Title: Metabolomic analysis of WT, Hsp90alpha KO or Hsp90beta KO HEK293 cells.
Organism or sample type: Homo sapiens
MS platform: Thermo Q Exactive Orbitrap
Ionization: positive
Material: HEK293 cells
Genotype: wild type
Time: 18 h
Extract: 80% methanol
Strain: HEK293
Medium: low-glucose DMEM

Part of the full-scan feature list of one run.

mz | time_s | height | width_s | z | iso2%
449.048 | 865 | 4.0e5 | 21 | 1 | 8
502.002 | 870 | 2.2e6 | 21 | 1 | -
507.019 | 870 | 2.0e6 | 20 | 1 | 8
484.975 | 870 | 1.1e6 | 20 | 1 | 28
489.992 | 870 | 8.9e5 | 20 | 1 | 7
504.008 | 870 | 7.3e5 | 20 | - | -
505.012 | 870 | 5.7e5 | 20 | 1 | -
483.991 | 883 | 1.5e6 | 19 | 1 | 13
489.008 | 884 | 4.6e5 | 19 | 1 | 6
102.128 | 897 | 8.2e6 | 30 | - | -
129.102 | 903 | 6.0e5 | 8 | - | -
84.081 | 908 | 5.2e5 | 19 | - | -
147.113 | 909 | 3.5e7 | 18 | 1 | 1
130.086 | 909 | 1.3e7 | 18 | 1 | -
148.116 | 909 | 2.5e6 | 18 | 1 | -
129.102 | 911 | 8.8e5 | 15 | 1 | -
424.101 | 912 | 1.2e6 | 14 | 1 | 10
169.094 | 912 | 7.7e5 | 26 | - | -
306.093 | 913 | 4.4e5 | 14 | 1 | -
102.128 | 918 | 9.3e6 | 24 | - | -
108.081 | 918 | 1.8e6 | 76 | - | -
523.997 | 924 | 7.1e5 | 23 | 1 | 21
102.128 | 926 | 9.0e6 | 24 | - | -
529.014 | 926 | 4.3e5 | 21 | 1 | 6
80.049 | 933 | 1.0e6 | 240 | - | -
175.119 | 936 | 4.4e7 | 24 | 1 | -
158.092 | 936 | 4.6e5 | 16 | 1 | -
197.101 | 937 | 1.0e6 | 24 | 1 | -
176.116 | 937 | 6.4e5 | 24 | 1 | -
74.096 | 938 | 1.2e6 | 265 | - | -
102.128 | 951 | 8.7e6 | 18 | - | -
132.102 | 955 | 6.2e5 | 122 | - | -
250.038 | 960 | 1.4e6 | 21 | 1 | 10
102.128 | 978 | 9.0e6 | 29 | - | -
74.096 | 978 | 1.1e6 | 17 | - | -
102.128 | 990 | 9.4e6 | 21 | - | -
118.086 | 1004 | 5.5e5 | 116 | - | -
142.948 | 1007 | 7.8e5 | 52 | - | -
164.930 | 1007 | 4.0e5 | 39 | - | -
322.076 | 1021 | 1.3e7 | 15 | 1 | 4
344.058 | 1021 | 6.5e6 | 15 | 1 | 5
665.127 | 1021 | 2.1e6 | 11 | 1 | 13
304.066 | 1021 | 8.3e5 | 12 | 1 | 5
660.172 | 1022 | 4.7e5 | 11 | 1 | 13
366.040 | 1026 | 5.9e5 | 24 | 1 | -
74.096 | 1031 | 1.2e6 | 45 | 1 | -
102.128 | 1032 | 1.0e7 | 13 | - | -
130.159 | 1037 | 6.3e6 | 354 | - | -
80.049 | 1041 | 1.2e6 | 81 | - | -
88.112 | 1041 | 8.5e5 | 448 | - | -
103.131 | 1041 | 7.6e5 | 140 | - | -
114.091 | 1047 | 1.1e6 | 382 | - | -
142.948 | 1047 | 7.6e5 | 22 | - | -
108.081 | 1049 | 1.9e6 | 122 | - | -
131.162 | 1049 | 5.6e5 | 118 | - | -
164.930 | 1049 | 4.4e5 | 19 | - | -
140.002 | 1171 | 4.0e5 | 11 | - | -
184.073 | 1175 | 6.2e5 | 11 | 1 | -
124.087 | 1182 | 1.0e6 | 8 | - | -
124.087 | 1188 | 9.9e5 | 6 | - | -
98.071 | 1200 | 1.7e6 | 7 | - | -
99.079 | 1201 | 1.8e6 | 5 | - | -
149.082 | 1201 | 1.5e6 | 4 | - | -
85.039 | 1201 | 1.1e6 | 5 | - | -
137.082 | 1201 | 5.4e5 | 5 | - | -
135.079 | 1203 | 1.2e6 | 4 | - | -
97.063 | 1204 | 4.4e5 | 4 | 1 | 26
124.087 | 1205 | 5.8e7 | 12 | 1 | -
123.079 | 1205 | 9.6e6 | 8 | 1 | 6
81.045 | 1205 | 2.4e6 | 12 | 1 | -
100.063 | 1205 | 2.1e6 | 9 | 1 | 3
99.079 | 1205 | 1.9e6 | 5 | 1 | -
82.052 | 1205 | 1.7e6 | 9 | 1 | 27
135.079 | 1205 | 1.5e6 | 5 | - | -
83.060 | 1205 | 1.4e6 | 9 | 1 | 3
99.055 | 1205 | 1.2e6 | 9 | 1 | 10
163.132 | 1205 | 1.2e6 | 15 | - | -
140.082 | 1205 | 1.2e6 | 15 | - | -
85.039 | 1205 | 1.1e6 | 5 | 1 | 6
85.076 | 1205 | 1.1e6 | 7 | 1 | -
161.082 | 1205 | 1.0e6 | 15 | 1 | -
87.091 | 1205 | 1.0e6 | 7 | - | -
137.082 | 1205 | 9.1e5 | 12 | - | -
102.055 | 1205 | 8.9e5 | 7 | 1 | -
163.097 | 1205 | 8.5e5 | 15 | 1 | -
101.071 | 1205 | 7.6e5 | 5 | 1 | -
103.086 | 1205 | 7.5e5 | 7 | - | -
102.127 | 1205 | 7.3e5 | 9 | 1 | -
98.047 | 1205 | 7.2e5 | 9 | - | -
97.063 | 1205 | 5.7e5 | 9 | 1 | 20
74.060 | 1205 | 5.6e5 | 7 | - | -
114.091 | 1205 | 5.2e5 | 11 | 1 | -
99.074 | 1205 | 5.0e5 | 9 | - | -
139.074 | 1205 | 5.0e5 | 15 | - | -
84.081 | 1205 | 5.0e5 | 8 | 1 | 9
112.087 | 1205 | 4.3e5 | 9 | 1 | -
126.066 | 1205 | 4.0e5 | 15 | 1 | -
126.102 | 1209 | 5.4e5 | 9 | 1 | -
128.118 | 1209 | 5.2e5 | 9 | - | -
149.082 | 1213 | 4.6e6 | 8 | 1 | -
135.079 | 1213 | 3.1e6 | 5 | 1 | -
179.092 | 1213 | 1.9e6 | 15 | 1 | -
371.315 | 1213 | 1.6e6 | 15 | 1 | 3
166.108 | 1213 | 1.4e6 | 15 | 1 | -
176.105 | 1213 | 1.2e6 | 13 | 1 | -
178.108 | 1213 | 1.2e6 | 15 | 1 | -
111.079 | 1213 | 1.2e6 | 5 | 1 | -
94.052 | 1213 | 1.1e6 | 7 | - | -
167.092 | 1213 | 1.1e6 | 7 | 1 | -
112.063 | 1213 | 4.7e5 | 5 | - | -
125.082 | 1213 | 4.7e5 | 15 | 1 | -
202.108 | 1213 | 4.4e5 | 13 | 1 | -
388.341 | 1213 | 4.4e5 | 4 | 1 | -
196.119 | 1213 | 4.1e5 | 8 | 1 | -
